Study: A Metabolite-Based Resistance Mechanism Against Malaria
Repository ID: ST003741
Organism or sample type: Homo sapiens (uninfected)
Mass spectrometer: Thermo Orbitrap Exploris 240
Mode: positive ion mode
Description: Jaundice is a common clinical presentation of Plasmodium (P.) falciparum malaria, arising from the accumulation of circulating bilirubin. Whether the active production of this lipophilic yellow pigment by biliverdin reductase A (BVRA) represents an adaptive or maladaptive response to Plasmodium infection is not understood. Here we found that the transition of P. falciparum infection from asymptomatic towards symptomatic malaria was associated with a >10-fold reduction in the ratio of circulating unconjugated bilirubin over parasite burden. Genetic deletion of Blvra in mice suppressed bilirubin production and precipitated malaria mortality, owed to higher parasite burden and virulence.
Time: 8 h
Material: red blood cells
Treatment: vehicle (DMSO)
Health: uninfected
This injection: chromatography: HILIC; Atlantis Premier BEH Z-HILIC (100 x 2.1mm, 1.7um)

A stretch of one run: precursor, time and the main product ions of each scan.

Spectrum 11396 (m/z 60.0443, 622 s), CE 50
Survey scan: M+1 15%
41.078: 10
42.034: 21
43.018: 355
43.899: 11
60.044: 999

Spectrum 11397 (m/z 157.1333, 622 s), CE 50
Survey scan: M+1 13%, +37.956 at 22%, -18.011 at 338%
47.543: 490
58.884: 472
69.924: 433
74.517: 489
83.517: 468
94.637: 597
113.107: 999
113.385: 403
130.667: 475
157.135: 510

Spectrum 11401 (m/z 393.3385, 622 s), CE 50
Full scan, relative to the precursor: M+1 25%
59.628: 147
60.700: 134
75.429: 129
75.737: 187
185.044: 188
251.167: 203
322.252: 999

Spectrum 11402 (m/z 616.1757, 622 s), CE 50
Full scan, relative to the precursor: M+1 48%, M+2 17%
148.919: 184
190.806: 181
359.757: 196
497.143: 420
498.151: 730
557.162: 656
616.175: 999

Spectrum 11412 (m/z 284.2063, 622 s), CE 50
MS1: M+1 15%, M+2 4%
59.983: 870
89.060: 863
117.182: 983
144.129: 999

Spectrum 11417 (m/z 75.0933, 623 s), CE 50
42.653: 259
46.065: 984
46.910: 249
47.068: 999
47.385: 256
56.221: 278
65.302: 265

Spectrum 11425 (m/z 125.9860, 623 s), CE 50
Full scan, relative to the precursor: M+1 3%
42.123: 288
49.288: 236
84.960: 231
108.045: 999

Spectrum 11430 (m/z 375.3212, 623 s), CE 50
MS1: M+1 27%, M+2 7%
129.892: 979
151.884: 985
336.381: 999
354.430: 788

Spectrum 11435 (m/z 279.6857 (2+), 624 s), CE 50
66.879: 647
82.257: 639
87.852: 630
122.363: 710
152.952: 727
206.152: 999
227.099: 650
279.688: 933

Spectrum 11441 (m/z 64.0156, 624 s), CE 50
44.721: 999
56.015: 912

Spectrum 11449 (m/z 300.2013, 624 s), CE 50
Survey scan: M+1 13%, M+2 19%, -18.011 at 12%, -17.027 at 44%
57.058: 963
87.048: 904
198.082: 934
268.217: 999

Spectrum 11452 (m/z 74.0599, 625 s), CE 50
46.065: 999

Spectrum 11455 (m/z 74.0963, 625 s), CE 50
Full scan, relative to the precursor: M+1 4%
46.065: 106
74.096: 999

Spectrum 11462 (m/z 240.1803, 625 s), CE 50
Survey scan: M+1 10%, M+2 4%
50.312: 835
51.098: 944
51.128: 835
55.578: 882
69.299: 999
73.474: 969
83.784: 857

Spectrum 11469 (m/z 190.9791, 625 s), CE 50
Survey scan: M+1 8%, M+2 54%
49.017: 699
66.938: 869
105.963: 999
138.144: 795

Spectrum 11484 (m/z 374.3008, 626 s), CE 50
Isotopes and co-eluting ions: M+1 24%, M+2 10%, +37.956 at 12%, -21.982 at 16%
61.429: 899
67.905: 999
130.385: 921
254.717: 831
268.374: 892

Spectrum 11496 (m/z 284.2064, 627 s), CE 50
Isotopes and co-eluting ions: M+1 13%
63.013: 999
83.418: 879
91.874: 893
114.970: 947
118.169: 856
237.637: 830

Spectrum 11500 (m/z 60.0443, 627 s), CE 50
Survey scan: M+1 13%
42.034: 30
43.018: 362
53.581: 11
60.044: 999

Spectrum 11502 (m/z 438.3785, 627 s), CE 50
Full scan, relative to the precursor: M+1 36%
64.310: 887
102.952: 999
118.219: 917
133.549: 911

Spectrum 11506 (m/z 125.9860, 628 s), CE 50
65.963: 252
80.049: 244
108.044: 999

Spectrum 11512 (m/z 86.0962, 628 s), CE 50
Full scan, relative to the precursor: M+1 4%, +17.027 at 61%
40.717: 216
86.096: 999

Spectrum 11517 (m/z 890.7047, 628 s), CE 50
110.072: 999
174.056: 286
234.849: 328

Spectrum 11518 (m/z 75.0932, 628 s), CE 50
42.060: 224
42.279: 223
46.065: 905
47.068: 999
53.150: 215
54.191: 217
54.443: 231
56.169: 211
65.574: 215

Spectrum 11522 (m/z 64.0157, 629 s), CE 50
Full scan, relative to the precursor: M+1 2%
42.991: 999
50.761: 847
53.092: 975
61.404: 899

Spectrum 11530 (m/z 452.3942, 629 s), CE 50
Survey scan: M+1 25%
60.959: 894
71.035: 959
88.904: 941
89.962: 907
113.848: 959
147.972: 999
188.807: 893
211.015: 943
242.152: 916
314.027: 940
374.307: 895
392.276: 907
433.247: 943
435.693: 898

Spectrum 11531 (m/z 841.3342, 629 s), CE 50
109.638: 851
115.267: 999
191.165: 793
342.783: 969
580.269: 960

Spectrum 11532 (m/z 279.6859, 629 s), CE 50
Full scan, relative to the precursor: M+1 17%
51.891: 787
58.869: 991
83.022: 855
95.780: 726
102.093: 834
121.617: 999
126.113: 841
166.715: 764

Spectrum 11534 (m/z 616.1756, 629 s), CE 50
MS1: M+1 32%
204.963: 224
497.140: 404
498.150: 658
557.168: 677
616.179: 999

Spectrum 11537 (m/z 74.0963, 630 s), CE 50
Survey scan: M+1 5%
46.065: 108
74.096: 999

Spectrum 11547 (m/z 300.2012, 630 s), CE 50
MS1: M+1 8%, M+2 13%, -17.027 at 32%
85.926: 999
89.060: 992
125.165: 757
185.223: 890
